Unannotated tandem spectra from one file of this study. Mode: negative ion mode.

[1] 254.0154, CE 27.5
(61.988,999)
(182.860,82)
(181.857,39)
(96.960,35)
(59.014,34)
(103.920,22)

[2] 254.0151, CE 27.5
(61.988,999)
(182.860,109)
(181.857,54)
(96.960,35)
(103.920,32)

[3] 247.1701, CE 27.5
(247.170,999)
(71.014,29)
(103.040,17)
(184.002,7)
(157.050,5)

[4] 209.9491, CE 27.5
(61.988,999)
(209.949,372)
(124.040,39)

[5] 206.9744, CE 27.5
(61.988,999)
(206.975,101)

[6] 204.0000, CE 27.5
(61.988,999)
(59.014,34)

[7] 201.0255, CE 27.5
(59.014,999)
(201.025,195)
(157.036,59)
(159.015,20)

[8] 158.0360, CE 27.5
(158.036,999)
(97.066,19)
(71.014,13)
(73.029,11)
(59.014,9)
(115.076,9)
(87.009,6)
(101.024,6)
(111.009,5)
(116.929,5)
(129.019,5)

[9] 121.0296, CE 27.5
(121.030,999)
(69.705,146)
(98.205,47)
(93.035,42)
(94.030,34)
(98.200,27)
(99.458,27)
(112.451,25)
(53.700,23)

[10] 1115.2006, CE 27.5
(209.030,999)
(85.029,443)
(371.062,413)
(191.020,272)
(129.019,43)
(147.030,35)
(133.014,33)
(111.009,29)
(372.064,20)

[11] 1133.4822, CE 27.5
(116.929,999)
(99.926,275)
(117.929,34)

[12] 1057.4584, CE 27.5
(78.959,999)
(1057.458,775)
(96.970,184)
(403.065,138)
(223.001,62)
(720.358,42)
(378.241,36)
(116.929,28)
(758.172,24)
(113.024,22)
(762.370,22)
(241.012,21)
(421.076,20)

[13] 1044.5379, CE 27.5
(126.905,999)
(963.531,592)
(116.928,563)
(277.217,457)
(229.790,397)
(397.131,356)
(355.250,335)
(639.930,327)
(305.173,318)
(244.839,290)

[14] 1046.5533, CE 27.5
(126.905,999)
(116.929,663)
(277.216,358)
(136.892,304)
(397.133,297)
(308.198,281)
(523.719,265)
(435.781,262)
(101.025,261)
(392.316,257)
(266.193,252)
(228.226,245)
(398.140,240)
(336.296,229)
(367.776,223)
(226.020,218)

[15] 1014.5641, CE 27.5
(294.216,999)
(338.783,801)
(431.026,787)
(523.330,733)
(621.152,724)
(259.271,709)
(128.173,661)

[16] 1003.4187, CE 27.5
(116.929,999)
(99.926,162)
(117.929,24)

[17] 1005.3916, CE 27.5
(116.929,999)
(99.926,164)
(117.929,28)
(114.934,25)

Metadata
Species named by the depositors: Begonia cucullata
Mass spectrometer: Q Exactive
Study: Reference metabolome of Begonia cucullata, several tissues, redundant spectra removed
